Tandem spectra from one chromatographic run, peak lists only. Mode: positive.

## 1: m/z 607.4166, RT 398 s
#M/Z	Abund
255.1213	0.527
209.0778	0.577
197.0782	0.626
181.0843	0.511
177.1143	0.499
137.0585	0.459
133.0856	1.000
123.0807	0.721
123.0414	0.626
89.0591	0.780

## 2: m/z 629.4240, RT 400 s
#M/Z	Abund
267.1209	0.503
255.1217	0.708
237.1097	0.679
209.0770	0.922
197.0793	0.570
181.0829	1.000
137.0561	0.698
133.0860	0.810
123.0427	0.860
89.0593	0.682

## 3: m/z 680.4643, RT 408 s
#M/Z	Abund
223.0915	0.427
209.0780	0.452
197.0788	0.467
195.1033	0.388
191.1290	0.426
184.0731	0.493
181.0842	0.434
133.0851	1.000
123.0414	0.794
89.0606	0.659

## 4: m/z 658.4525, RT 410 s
#M/Z	Abund
656.7412	1.000
237.1106	0.846
209.0776	0.764
197.0784	0.624
195.0996	0.455
181.0823	0.507
147.1021	0.706
133.0868	0.545
123.0420	0.716
89.0602	0.519

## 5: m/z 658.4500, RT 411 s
#M/Z	Abund
341.1602	0.336
267.1200	0.342
237.1115	0.424
223.0957	0.368
209.0782	0.682
181.0852	0.561
137.0569	0.381
133.0854	0.506
123.0414	1.000
89.0614	0.368

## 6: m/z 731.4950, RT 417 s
#M/Z	Abund
255.1220	0.282
237.1115	0.305
197.0786	0.324
184.0740	1.000
181.0850	0.282
147.1044	0.244
123.0808	0.363
123.0417	0.319
97.0639	0.271
89.0603	0.283

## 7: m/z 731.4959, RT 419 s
#M/Z	Abund
255.1210	0.238
209.0794	0.223
197.0792	0.245
195.0995	0.424
184.0741	1.000
181.0840	0.209
137.0580	0.322
133.0852	0.292
123.0414	0.344
89.0603	0.378

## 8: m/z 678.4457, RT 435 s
#M/Z	Abund
223.0928	0.084
209.0765	0.074
197.0802	0.076
185.0756	0.081
184.0715	1.000
147.0993	0.145
133.0846	0.192
123.0408	0.138
103.0745	0.070
89.0592	0.142

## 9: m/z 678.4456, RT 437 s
#M/Z	Abund
341.1516	0.083
185.0745	0.139
184.0712	1.000
181.0829	0.086
147.0998	0.083
137.0567	0.160
133.0832	0.228
123.0398	0.104
103.0750	0.087
89.0588	0.138

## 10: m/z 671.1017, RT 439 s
#M/Z	Abund
341.1563	0.277
329.1562	0.312
223.0927	0.331
209.0771	0.386
184.0725	1.000
181.0819	0.404
179.1017	0.289
133.0856	0.677
123.0395	0.454
89.0593	0.468

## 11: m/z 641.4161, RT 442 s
#M/Z	Abund
255.1199	0.388
237.1132	0.418
209.0773	0.417
197.0784	0.448
184.0708	0.396
181.0825	0.524
147.1008	0.509
137.0562	0.559
133.0849	1.000
123.0407	0.592

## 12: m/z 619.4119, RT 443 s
#M/Z	Abund
558.0169	0.306
540.0062	1.000
477.9885	0.359
475.9941	0.213
455.9873	0.182
415.9735	0.111
413.9763	0.102
393.9703	0.214
351.9592	0.087
331.9522	0.103

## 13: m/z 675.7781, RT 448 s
#M/Z	Abund
673.4210	0.090
329.1550	0.115
255.1189	0.102
237.1073	0.086
184.0724	1.000
147.1024	0.093
133.0860	0.192
123.0804	0.094
123.0409	0.134
89.0605	0.101

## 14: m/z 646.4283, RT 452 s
#M/Z	Abund
341.1594	0.781
329.1591	0.935
327.1442	0.747
255.1202	0.683
197.0774	0.833
184.0746	0.690
137.0576	0.759
133.0857	0.818
123.0407	1.000
89.0589	0.833

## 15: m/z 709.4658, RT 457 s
#M/Z	Abund
707.4414	0.460
367.1747	0.471
329.1619	0.909
197.0779	0.572
193.0835	0.569
147.1012	0.488
133.0856	1.000
123.0794	0.589
123.0423	0.609
89.0603	0.572

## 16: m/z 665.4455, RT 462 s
#M/Z	Abund
237.1089	0.629
209.0797	0.717
184.0754	0.654
181.0853	0.654
177.1124	0.641
137.0972	0.620
137.0580	0.700
133.0860	0.914
123.0415	0.635
89.0598	1.000

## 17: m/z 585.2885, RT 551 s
#M/Z	Abund
341.1593	0.214
329.1574	0.418
327.1429	0.221
299.1400	1.000
283.1171	0.251
237.1100	0.302
209.0804	0.245
197.0787	0.223
137.0571	0.287
123.0410	0.241

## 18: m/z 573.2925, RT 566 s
#M/Z	Abund
329.1576	0.648
255.1207	0.430
209.0780	0.292
197.0787	0.501
195.0991	0.412
183.0616	0.276
181.0837	0.605
137.0576	0.363
123.0800	0.302
123.0417	1.000

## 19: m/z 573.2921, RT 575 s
#M/Z	Abund
571.4710	0.381
329.1586	0.733
311.1498	0.435
255.1209	1.000
197.0796	0.431
195.0993	0.609
183.0640	0.407
181.0838	0.744
123.0816	0.403
123.0418	0.956

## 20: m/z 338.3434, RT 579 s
#M/Z	Abund
338.3446	0.562
135.1171	0.838
121.1010	0.756
111.0798	0.503
109.1011	0.625
107.0856	0.712
97.1011	1.000
97.0650	0.553
95.0861	0.638
83.0857	0.977

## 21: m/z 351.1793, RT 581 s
#M/Z	Abund
351.1806	0.201
293.1372	0.318
265.2742	0.200
264.2703	0.715
235.0947	0.157
184.0731	1.000
125.0009	0.307
123.1178	0.133
123.0800	0.123
123.0420	0.186

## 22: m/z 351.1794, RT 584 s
#M/Z	Abund
351.1798	0.271
349.1993	0.139
349.1657	0.151
265.2708	0.185
264.2685	0.673
235.0931	0.141
223.0953	0.126
184.0737	1.000
124.9987	0.214
109.0997	0.183

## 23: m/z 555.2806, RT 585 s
#M/Z	Abund
313.1622	0.409
295.1538	0.640
255.1202	0.466
237.1108	0.708
209.0789	0.423
193.0822	0.413
181.0838	1.000
137.0582	0.398
123.0800	0.439
123.0420	0.933

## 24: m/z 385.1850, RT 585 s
#M/Z	Abund
385.1867	0.253
255.1201	1.000
197.0780	0.335
183.0624	0.590
181.0829	0.292
179.1043	0.225
165.0533	0.217
123.0799	0.273
123.0404	0.670
109.1022	0.301

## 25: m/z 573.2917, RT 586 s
#M/Z	Abund
571.4713	0.720
329.1595	0.585
267.1204	0.347
255.1215	0.487
237.1094	0.438
197.0781	0.360
195.1019	0.432
181.0833	0.475
137.0569	0.379
123.0409	1.000

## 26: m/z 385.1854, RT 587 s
#M/Z	Abund
385.1805	0.163
255.1201	1.000
237.1083	0.181
197.0786	0.251
183.0621	0.489
181.0830	0.304
137.0574	0.167
123.0799	0.379
123.0414	0.540
121.0609	0.157

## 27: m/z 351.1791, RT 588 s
#M/Z	Abund
351.1794	0.305
349.1967	0.172
293.1394	0.141
264.2704	0.715
235.0931	0.147
223.0908	0.122
184.0732	1.000
179.0664	0.146
137.0968	0.142
123.0806	0.211

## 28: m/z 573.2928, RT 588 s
#M/Z	Abund
571.4739	0.687
329.1577	0.970
255.1219	0.642
237.1100	0.561
197.0782	0.512
195.1000	0.426
181.0824	0.761
137.0579	0.550
123.0803	0.479
123.0415	1.000

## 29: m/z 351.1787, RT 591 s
#M/Z	Abund
351.1785	0.254
349.2018	0.165
264.2690	0.546
193.0855	0.138
185.0770	0.144
184.0724	1.000
181.0834	0.134
124.9993	0.174
123.0798	0.139
123.0407	0.171

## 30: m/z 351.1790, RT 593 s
#M/Z	Abund
351.1774	0.265
349.2020	0.164
293.1364	0.225
265.2724	0.172
264.2693	0.771
237.1081	0.151
193.0821	0.161
184.0729	1.000
109.1003	0.176
86.0964	0.176

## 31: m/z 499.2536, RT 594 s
#M/Z	Abund
255.1206	0.494
237.1084	0.649
223.0951	0.491
195.0993	0.482
193.0837	0.354
181.0824	0.915
179.0665	0.558
137.0575	0.349
123.0799	0.524
123.0410	1.000

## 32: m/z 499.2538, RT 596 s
#M/Z	Abund
255.1200	0.599
237.1092	0.550
235.1303	0.604
209.0789	0.475
195.0992	0.471
193.0829	0.428
181.0837	0.891
137.0584	0.479
123.0800	0.514
123.0416	1.000

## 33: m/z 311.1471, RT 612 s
#M/Z	Abund
309.1336	0.245
253.1414	0.221
183.0635	0.278
181.0833	0.588
123.0801	1.000
123.0425	0.370
119.0862	0.253
109.1012	0.339
97.0647	0.254
95.0861	0.234

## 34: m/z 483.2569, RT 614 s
#M/Z	Abund
481.2449	0.429
237.1099	0.772
235.1295	0.491
223.0929	0.438
181.0845	0.392
137.0568	0.493
124.0866	0.394
123.0798	0.591
123.0416	1.000
121.0626	0.423

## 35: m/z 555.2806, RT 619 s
#M/Z	Abund
295.1155	0.436
255.1208	0.651
237.1096	0.483
235.1318	0.414
197.0784	0.440
195.1000	0.629
193.0831	0.478
181.0834	0.833
137.0582	0.488
123.0412	1.000

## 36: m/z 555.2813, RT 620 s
#M/Z	Abund
295.1522	0.358
255.1194	0.357
237.1104	0.562
223.0936	0.355
209.0779	0.421
195.1020	0.402
193.0828	0.420
181.0833	0.552
123.0804	0.497
123.0408	1.000

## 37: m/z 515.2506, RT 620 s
#M/Z	Abund
513.2691	0.358
255.1201	1.000
237.1097	0.490
209.0791	0.626
197.0796	0.504
195.0995	0.680
181.0830	0.890
137.0568	0.507
123.0799	0.639
123.0416	0.965

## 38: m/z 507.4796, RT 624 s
#M/Z	Abund
505.4636	0.682
489.4720	0.497
151.1474	0.576
123.1170	0.772
123.0795	0.632
121.1003	0.434
111.0791	0.433
109.1006	1.000
97.0646	0.457
95.0852	0.483

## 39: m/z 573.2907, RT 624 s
#M/Z	Abund
571.4728	0.385
329.1595	0.802
255.1204	0.614
237.1114	0.447
195.0997	0.587
193.0845	0.391
181.0829	0.642
137.0953	0.391
137.0573	0.449
123.0414	1.000

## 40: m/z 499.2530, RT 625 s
#M/Z	Abund
255.1200	0.612
253.1068	0.414
237.1086	0.627
209.0768	0.429
197.0777	0.500
195.0992	0.723
181.0827	0.863
123.0805	0.678
123.0410	1.000
97.0642	0.449

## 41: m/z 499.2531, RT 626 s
#M/Z	Abund
255.1199	0.603
237.1084	0.382
209.0780	0.404
195.0991	0.495
193.0835	0.374
181.0836	0.668
177.0894	0.388
124.0871	0.438
123.0801	0.453
123.0414	1.000

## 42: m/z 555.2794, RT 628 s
#M/Z	Abund
295.1503	0.496
251.1251	0.378
237.1107	0.694
209.0784	0.388
195.0982	0.387
193.0828	0.349
181.0834	0.662
137.0565	0.392
123.0800	0.507
123.0409	1.000

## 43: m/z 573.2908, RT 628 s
#M/Z	Abund
329.1559	0.820
267.1203	0.384
255.1207	0.612
209.0768	0.366
197.0774	0.623
195.0985	0.457
183.0626	0.375
181.0835	0.805
123.0801	0.412
123.0421	1.000

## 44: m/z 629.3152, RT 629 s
#M/Z	Abund
627.5333	0.727
329.1575	1.000
313.1634	0.427
255.1211	0.633
197.0773	0.408
195.0986	0.402
183.0625	0.407
181.0829	0.440
137.0574	0.432
123.0399	0.601

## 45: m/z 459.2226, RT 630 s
#M/Z	Abund
269.1366	0.325
255.1215	0.730
197.0773	0.565
195.0984	0.474
183.0635	0.432
181.0830	0.427
137.0581	0.399
123.0801	1.000
123.0413	0.529
97.0646	0.525

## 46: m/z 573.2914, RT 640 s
#M/Z	Abund
573.2877	0.445
329.1588	1.000
255.1199	0.632
237.1086	0.640
197.0787	0.502
195.1003	0.481
181.0831	0.493
137.0954	0.451
123.0795	0.707
123.0414	0.833

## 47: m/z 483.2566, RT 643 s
#M/Z	Abund
483.2573	0.235
237.1095	0.404
209.0791	0.237
181.0852	0.348
137.0954	0.263
137.0559	0.239
124.0873	1.000
123.0793	0.381
123.0411	0.587
97.0643	0.272

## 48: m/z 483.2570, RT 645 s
#M/Z	Abund
483.2541	0.250
251.1247	0.216
237.1098	0.314
181.0829	0.375
179.0670	0.217
137.0958	0.224
137.0573	0.342
124.0858	1.000
123.0798	0.391
123.0411	0.420

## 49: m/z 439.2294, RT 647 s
#M/Z	Abund
267.1188	0.275
237.1088	0.297
181.0820	0.366
137.0955	0.340
124.0857	1.000
123.0801	0.746
123.0406	0.562
121.1011	0.279
109.0998	0.380
97.0637	0.327

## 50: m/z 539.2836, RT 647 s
#M/Z	Abund
537.2631	0.242
283.2821	0.208
282.2796	1.000
237.1094	0.258
181.0835	0.365
179.1062	0.228
124.0859	0.362
123.0798	0.471
123.0404	0.504
109.1010	0.253

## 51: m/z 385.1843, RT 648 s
#M/Z	Abund
255.1202	1.000
183.0618	0.345
181.0827	0.364
179.1041	0.258
137.0581	0.257
124.0849	0.331
123.0792	0.445
123.0410	0.386
113.0594	0.264
109.1004	0.252

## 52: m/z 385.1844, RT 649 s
#M/Z	Abund
255.1194	1.000
197.0792	0.250
183.0623	0.492
179.1052	0.260
139.0721	0.251
123.0796	0.605
123.0410	0.367
121.1004	0.283
121.0633	0.255
97.0644	0.379

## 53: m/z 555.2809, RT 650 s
#M/Z	Abund
295.1520	0.422
237.1104	0.422
209.0795	0.570
197.0788	0.456
195.0989	0.394
181.0830	0.833
137.0569	0.548
124.0865	0.562
123.0797	1.000
123.0416	0.734

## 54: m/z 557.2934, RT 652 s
#M/Z	Abund
237.1090	0.529
209.0769	0.593
195.0994	0.584
181.0827	0.847
137.0961	0.472
137.0569	0.475
124.0872	0.502
123.0798	1.000
123.0407	0.770
97.0646	0.541

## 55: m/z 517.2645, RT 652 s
#M/Z	Abund
515.3674	0.245
255.1211	0.312
195.0993	0.267
137.0945	0.282
137.0566	0.264
124.0862	0.368
123.0799	1.000
123.0410	0.430
99.0433	0.326
97.0636	0.376

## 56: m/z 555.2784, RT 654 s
#M/Z	Abund
255.1189	0.424
195.0991	0.574
193.0829	0.448
181.0826	0.768
137.0576	0.717
124.0858	0.764
123.0789	0.793
123.0410	1.000
109.1000	0.504
97.0646	0.401

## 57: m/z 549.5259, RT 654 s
#M/Z	Abund
547.5087	0.600
531.5162	0.877
139.1108	0.433
124.0860	0.522
123.1162	0.738
123.0804	0.587
121.0999	0.568
109.1010	1.000
97.0642	0.482
95.0854	0.522

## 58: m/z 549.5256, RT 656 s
#M/Z	Abund
547.5077	1.000
531.5114	0.551
151.1479	0.524
137.1321	0.505
137.0954	0.600
124.0859	0.444
123.1159	0.543
123.0806	0.922
109.1008	0.604
95.0855	0.468

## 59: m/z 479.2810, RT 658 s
#M/Z	Abund
479.2801	1.000
225.1256	0.236
224.1180	0.348
181.0858	0.249
124.0866	0.559
123.0798	0.649
123.0412	0.295
121.1014	0.237
109.1005	0.316
97.0649	0.353

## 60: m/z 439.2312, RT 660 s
#M/Z	Abund
237.1101	0.211
137.0943	0.218
137.0558	0.252
124.0859	1.000
123.1158	0.215
123.0805	0.615
123.0408	0.419
121.1009	0.272
109.0999	0.224
97.0640	0.207

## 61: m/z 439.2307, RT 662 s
#M/Z	Abund
209.0788	0.217
193.0831	0.200
179.1064	0.201
137.0966	0.254
124.0865	1.000
123.0798	0.389
123.0413	0.340
113.0589	0.230
109.1004	0.278
109.0640	0.209

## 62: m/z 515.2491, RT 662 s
#M/Z	Abund
267.1197	0.361
255.1190	0.413
197.0771	0.345
181.0831	0.503
139.0749	0.344
137.0571	0.358
124.0854	0.726
123.0799	0.707
123.0414	1.000
109.1007	0.354

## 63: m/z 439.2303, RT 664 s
#M/Z	Abund
255.1211	0.162
237.1100	0.170
221.1148	0.179
209.0784	0.360
193.0855	0.161
124.0859	1.000
123.0800	0.440
123.0408	0.218
97.0635	0.175
95.0847	0.190

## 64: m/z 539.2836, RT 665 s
#M/Z	Abund
283.2861	0.229
282.2790	1.000
237.1075	0.219
223.0936	0.178
181.0822	0.206
139.0748	0.225
137.0960	0.199
124.0856	0.582
123.0799	0.329
123.0419	0.323

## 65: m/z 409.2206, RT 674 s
#M/Z	Abund
409.2202	0.339
277.1403	0.281
223.0934	0.294
193.0848	0.252
179.0674	0.248
137.0952	0.252
124.0859	1.000
123.0801	0.760
123.0395	0.307
109.1002	0.247

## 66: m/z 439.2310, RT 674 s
#M/Z	Abund
437.2122	0.195
237.1086	0.191
209.0777	0.184
195.0990	0.189
139.0743	0.211
137.0954	0.174
125.0947	0.227
124.0871	1.000
123.0805	0.342
123.0411	0.266

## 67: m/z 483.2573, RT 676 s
#M/Z	Abund
251.1279	0.129
209.0774	0.137
195.0975	0.144
181.0823	0.192
137.0967	0.202
124.0863	1.000
123.0795	0.269
123.0410	0.246
111.0798	0.140
109.1011	0.157

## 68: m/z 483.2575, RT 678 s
#M/Z	Abund
483.2588	0.218
237.1091	0.245
209.0778	0.200
195.1005	0.167
181.0846	0.279
124.0859	1.000
123.0800	0.482
123.0415	0.359
121.1010	0.191
109.1010	0.198

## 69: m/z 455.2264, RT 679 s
#M/Z	Abund
209.0788	0.355
181.0813	0.291
139.0742	0.272
137.0951	0.330
124.0860	1.000
123.1162	0.347
123.0803	0.607
123.0405	0.306
121.1010	0.335
109.1014	0.297

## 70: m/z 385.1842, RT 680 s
#M/Z	Abund
255.1214	1.000
237.1124	0.255
183.0640	0.407
179.1061	0.348
124.0877	0.585
123.0802	0.959
123.0408	0.401
121.0997	0.329
109.1010	0.300
97.0633	0.424

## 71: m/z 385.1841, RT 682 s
#M/Z	Abund
255.1208	1.000
183.0624	0.537
181.0815	0.341
137.0957	0.342
124.0869	0.337
123.0802	0.858
123.0413	0.533
109.1014	0.223
109.0626	0.226
97.0637	0.351

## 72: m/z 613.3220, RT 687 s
#M/Z	Abund
341.1575	0.575
329.1563	0.880
313.1620	0.700
255.1188	0.599
237.1089	0.578
197.0784	0.581
181.0819	0.841
124.0865	0.822
123.0800	1.000
123.0407	0.920

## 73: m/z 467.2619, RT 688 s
#M/Z	Abund
465.2491	0.188
277.1407	0.163
237.1084	0.230
181.0849	0.197
125.0942	0.190
124.0856	1.000
123.0799	0.272
123.0407	0.296
121.1000	0.167
97.0647	0.174

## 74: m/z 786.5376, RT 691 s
#M/Z	Abund
664.4612	0.195
663.4574	0.368
608.3996	0.168
607.3940	0.494
552.3326	0.214
551.3300	0.460
496.2713	0.105
495.2668	0.336
184.0725	0.693
124.0866	1.000

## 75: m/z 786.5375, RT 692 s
#M/Z	Abund
664.4576	0.147
663.4548	0.358
608.3927	0.152
607.3930	0.372
552.3347	0.130
551.3309	0.372
496.2727	0.091
495.2690	0.390
184.0728	0.356
124.0863	1.000

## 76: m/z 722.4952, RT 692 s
#M/Z	Abund
685.4371	0.210
664.4594	0.293
663.4551	0.566
608.3964	0.362
607.3935	0.903
552.3351	0.377
551.3309	1.000
496.2705	0.282
495.2673	0.901
439.2054	0.161

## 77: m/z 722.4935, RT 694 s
#M/Z	Abund
685.4380	0.208
664.4600	0.276
663.4559	0.599
608.3954	0.305
607.3932	0.840
552.3344	0.371
551.3297	1.000
496.2697	0.276
495.2669	0.854
439.2035	0.203

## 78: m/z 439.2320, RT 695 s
#M/Z	Abund
253.1031	0.188
237.1087	0.193
209.0769	0.251
181.0847	0.214
137.0959	0.180
124.0854	1.000
123.0800	0.412
123.0401	0.431
109.0999	0.305
97.0633	0.192

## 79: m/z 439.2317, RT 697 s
#M/Z	Abund
437.2154	0.192
251.1224	0.204
237.1069	0.176
137.0960	0.178
124.0861	1.000
123.0792	0.355
123.0413	0.292
121.0614	0.147
99.0435	0.174
97.0648	0.208

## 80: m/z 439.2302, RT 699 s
#M/Z	Abund
439.2284	0.209
295.1573	0.177
237.1110	0.193
209.0777	0.229
193.0847	0.225
181.0826	0.246
137.0945	0.258
124.0860	1.000
123.0802	0.289
123.0418	0.405

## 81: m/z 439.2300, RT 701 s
#M/Z	Abund
209.0783	0.226
193.0820	0.229
181.0831	0.193
137.0970	0.226
137.0571	0.185
124.0863	1.000
123.0794	0.631
123.0404	0.327
121.1013	0.188
115.0761	0.183

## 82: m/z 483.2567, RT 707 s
#M/Z	Abund
255.1193	0.220
237.1090	0.156
209.0788	0.147
195.0999	0.157
137.0965	0.195
125.0933	0.173
124.0861	1.000
123.0794	0.255
123.0407	0.365
97.0650	0.174

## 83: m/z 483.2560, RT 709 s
#M/Z	Abund
483.2548	0.241
481.2775	0.206
295.1538	0.191
237.1094	0.252
209.0791	0.216
181.0818	0.202
179.1035	0.251
124.0865	1.000
123.0793	0.434
123.0406	0.379

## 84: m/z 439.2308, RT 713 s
#M/Z	Abund
439.2336	0.201
437.2133	0.191
267.1194	0.198
251.1251	0.209
209.0777	0.323
137.0565	0.225
124.0866	1.000
123.0795	0.365
123.0415	0.358
109.1002	0.184

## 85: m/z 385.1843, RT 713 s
#M/Z	Abund
255.1212	1.000
237.1094	0.269
197.0774	0.224
183.0620	0.397
139.0736	0.286
137.0945	0.234
124.0846	0.340
123.0797	0.452
123.0407	0.627
121.0991	0.239

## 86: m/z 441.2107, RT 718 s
#M/Z	Abund
255.1189	0.240
251.1273	0.243
237.1093	0.310
195.1004	0.278
193.0844	0.244
181.0854	0.436
137.0574	0.219
124.0860	1.000
123.0792	0.428
123.0418	0.414

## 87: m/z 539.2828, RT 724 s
#M/Z	Abund
299.3057	0.171
295.1522	0.141
283.2852	0.179
282.2791	1.000
281.2935	0.139
237.1122	0.115
209.0783	0.107
181.0833	0.108
124.0858	0.138
123.0413	0.144

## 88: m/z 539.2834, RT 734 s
#M/Z	Abund
295.1503	0.452
282.2804	1.000
255.1195	0.305
237.1104	0.302
235.1301	0.398
209.0784	0.379
195.0978	0.406
181.0823	0.314
124.0866	0.269
123.0411	0.602

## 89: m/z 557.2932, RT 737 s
#M/Z	Abund
555.2803	0.336
255.1187	0.443
237.1104	0.476
223.0941	0.291
209.0780	0.294
197.0773	0.363
195.0972	0.501
181.0835	0.619
137.0568	0.348
123.0412	1.000

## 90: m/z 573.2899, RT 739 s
#M/Z	Abund
329.1559	1.000
267.1181	0.344
255.1198	0.512
237.1085	0.401
209.0776	0.369
197.0777	0.475
195.0988	0.451
181.0829	0.679
137.0556	0.533
123.0414	0.647

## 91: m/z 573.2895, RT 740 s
#M/Z	Abund
329.1571	1.000
313.1619	0.404
311.1462	0.438
255.1217	0.634
209.0783	0.303
197.0780	0.646
195.0977	0.361
183.0621	0.310
181.0840	0.581
123.0408	0.678

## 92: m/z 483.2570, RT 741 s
#M/Z	Abund
483.2589	0.279
481.2494	0.333
295.1541	0.347
237.1093	0.570
223.0936	0.354
209.0777	0.445
197.0780	0.281
195.0974	0.316
181.0840	0.365
123.0414	1.000

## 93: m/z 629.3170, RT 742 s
#M/Z	Abund
341.1568	0.304
329.1575	1.000
325.1590	0.246
313.1605	0.297
255.1193	0.397
209.0791	0.235
197.0788	0.279
181.0840	0.243
137.0572	0.311
123.0411	0.430

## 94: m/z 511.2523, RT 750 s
#M/Z	Abund
511.2487	0.335
267.1207	0.408
251.1259	0.297
237.1107	0.467
209.0767	0.609
197.0781	0.375
195.0997	0.340
181.0833	0.452
177.0877	0.261
123.0409	1.000

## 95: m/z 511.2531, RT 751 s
#M/Z	Abund
511.2493	0.322
509.2664	0.348
267.1205	0.380
251.1246	0.384
237.1076	0.300
209.0776	1.000
195.1009	0.307
193.0849	0.434
181.0830	0.557
123.0408	0.954

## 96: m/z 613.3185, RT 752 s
#M/Z	Abund
341.1562	0.459
329.1576	1.000
313.1626	0.519
311.1465	0.462
255.1214	0.537
237.1084	0.523
209.0775	0.553
181.0831	0.649
137.0562	0.503
123.0402	0.924

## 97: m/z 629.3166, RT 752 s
#M/Z	Abund
329.1562	1.000
323.1461	0.345
313.1629	0.310
255.1183	0.505
209.0786	0.318
197.0790	0.424
195.1000	0.370
181.0828	0.337
137.0565	0.336
123.0407	0.496

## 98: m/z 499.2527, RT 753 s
#M/Z	Abund
295.1520	0.428
255.1178	0.550
237.1103	0.587
209.0780	0.509
197.0784	0.589
195.0983	0.500
193.0829	0.379
181.0834	0.911
137.0573	0.546
123.0412	1.000

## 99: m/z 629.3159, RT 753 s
#M/Z	Abund
341.1562	0.382
329.1559	1.000
311.1459	0.330
255.1201	0.552
237.1104	0.374
209.0768	0.555
197.0770	0.538
181.0830	0.563
137.0566	0.457
123.0406	0.658

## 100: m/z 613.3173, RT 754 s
#M/Z	Abund
329.1566	1.000
313.1639	0.524
295.1149	0.323
255.1194	0.480
237.1097	0.452
197.0776	0.412
195.0993	0.434
193.0811	0.304
181.0828	0.565
123.0405	0.659

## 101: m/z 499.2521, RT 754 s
#M/Z	Abund
255.1199	0.735
251.1248	0.383
237.1095	0.747
223.0912	0.376
209.0754	0.422
197.0781	0.545
195.0979	0.658
181.0820	1.000
137.0568	0.604
123.0407	0.964

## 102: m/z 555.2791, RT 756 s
#M/Z	Abund
313.1627	0.450
251.1241	0.557
237.1079	0.431
223.0931	0.406
209.0779	0.436
197.0776	0.497
195.0990	0.520
181.0830	0.735
137.0570	0.440
123.0412	1.000

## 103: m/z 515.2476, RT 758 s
#M/Z	Abund
267.1213	0.387
255.1206	0.709
237.1102	0.496
223.0938	0.437
209.0779	0.438
197.0777	0.521
183.0619	0.395
181.0826	0.734
137.0565	0.554
123.0412	1.000

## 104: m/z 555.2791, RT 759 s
#M/Z	Abund
255.1206	0.499
251.1254	0.423
237.1101	0.526
235.1302	0.399
223.0933	0.397
195.0985	0.488
183.0616	0.378
181.0821	0.868
137.0564	0.384
123.0415	1.000

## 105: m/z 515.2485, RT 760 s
#M/Z	Abund
255.1203	0.589
237.1091	0.716
209.0771	0.529
197.0779	0.620
195.0996	0.344
193.0831	0.460
183.0613	0.439
181.0826	0.770
137.0566	0.614
123.0412	1.000

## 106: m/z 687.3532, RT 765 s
#M/Z	Abund
685.4346	0.415
385.1845	0.559
381.1877	0.403
341.1587	0.381
329.1574	1.000
255.1195	0.917
209.0782	0.546
197.0773	0.536
137.0563	0.422
123.0408	0.606

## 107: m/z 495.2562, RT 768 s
#M/Z	Abund
493.2369	0.355
237.1088	0.454
235.1294	0.389
223.0948	0.385
209.0776	0.477
197.0780	0.559
195.0993	0.414
181.0821	0.427
179.0670	0.466
123.0409	1.000

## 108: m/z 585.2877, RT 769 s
#M/Z	Abund
329.1563	1.000
313.1591	0.382
255.1187	0.440
237.1098	0.426
209.0777	0.574
197.0767	0.419
183.0626	0.610
181.0828	0.567
137.0563	0.557
123.0409	0.911

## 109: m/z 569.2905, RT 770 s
#M/Z	Abund
329.1581	0.676
313.1628	0.507
237.1095	0.613
223.0950	0.434
209.0786	0.786
197.0781	1.000
193.0824	0.578
181.0838	0.471
137.0565	0.636
123.0407	0.952

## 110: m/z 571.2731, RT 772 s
#M/Z	Abund
329.1552	0.757
255.1198	0.601
237.1098	0.611
209.0756	0.537
197.0774	0.736
195.0973	0.504
193.0819	0.531
181.0825	0.717
137.0563	0.757
123.0409	1.000

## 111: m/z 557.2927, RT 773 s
#M/Z	Abund
311.1463	0.435
237.1082	0.758
223.0937	0.458
209.0781	0.688
197.0783	0.457
195.0984	0.707
183.0620	0.397
181.0824	1.000
137.0574	0.558
123.0410	0.905

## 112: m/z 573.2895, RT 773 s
#M/Z	Abund
573.2872	0.462
329.1576	1.000
255.1184	0.750
237.1100	0.504
209.0770	0.508
197.0778	0.889
195.0983	0.824
181.0834	0.962
137.0571	0.637
123.0412	0.870

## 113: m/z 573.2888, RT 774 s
#M/Z	Abund
329.1563	0.856
313.1628	0.353
255.1189	0.795
237.1093	0.429
197.0771	0.684
195.0981	0.482
183.0612	0.464
181.0825	0.730
137.0557	0.574
123.0407	1.000

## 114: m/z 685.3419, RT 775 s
#M/Z	Abund
381.1897	0.681
369.1837	0.589
341.1564	0.667
329.1591	1.000
255.1188	0.794
209.0788	0.801
197.0768	0.739
181.0818	0.720
137.0571	0.596
123.0406	0.827

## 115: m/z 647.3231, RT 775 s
#M/Z	Abund
341.1579	0.405
329.1566	1.000
255.1194	0.555
211.0928	0.224
209.0786	0.328
197.0771	0.373
195.0992	0.295
181.0813	0.234
137.0557	0.271
123.0411	0.516

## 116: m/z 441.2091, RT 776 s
#M/Z	Abund
267.1198	0.366
255.1206	0.640
237.1094	0.507
209.0776	0.522
195.0989	0.424
183.0616	0.422
181.0817	0.633
179.0665	0.365
137.0572	0.498
123.0400	1.000

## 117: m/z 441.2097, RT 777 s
#M/Z	Abund
439.2283	0.504
255.1215	0.625
251.1247	0.478
237.1091	0.739
235.1281	0.461
223.0927	0.464
209.0764	0.602
197.0783	0.509
181.0830	0.697
123.0406	1.000

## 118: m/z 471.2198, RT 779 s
#M/Z	Abund
469.2381	0.336
281.1355	0.406
267.1214	0.586
255.1205	0.432
223.0942	0.503
209.0780	1.000
207.0974	0.349
195.0984	0.369
181.0812	0.625
123.0402	0.784

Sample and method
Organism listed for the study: Homo sapiens
Mass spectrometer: maXis
Extract: ethanol
Method: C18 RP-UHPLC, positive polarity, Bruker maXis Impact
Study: CIAO C18-LC-MS/MS Positive Polarity
Repository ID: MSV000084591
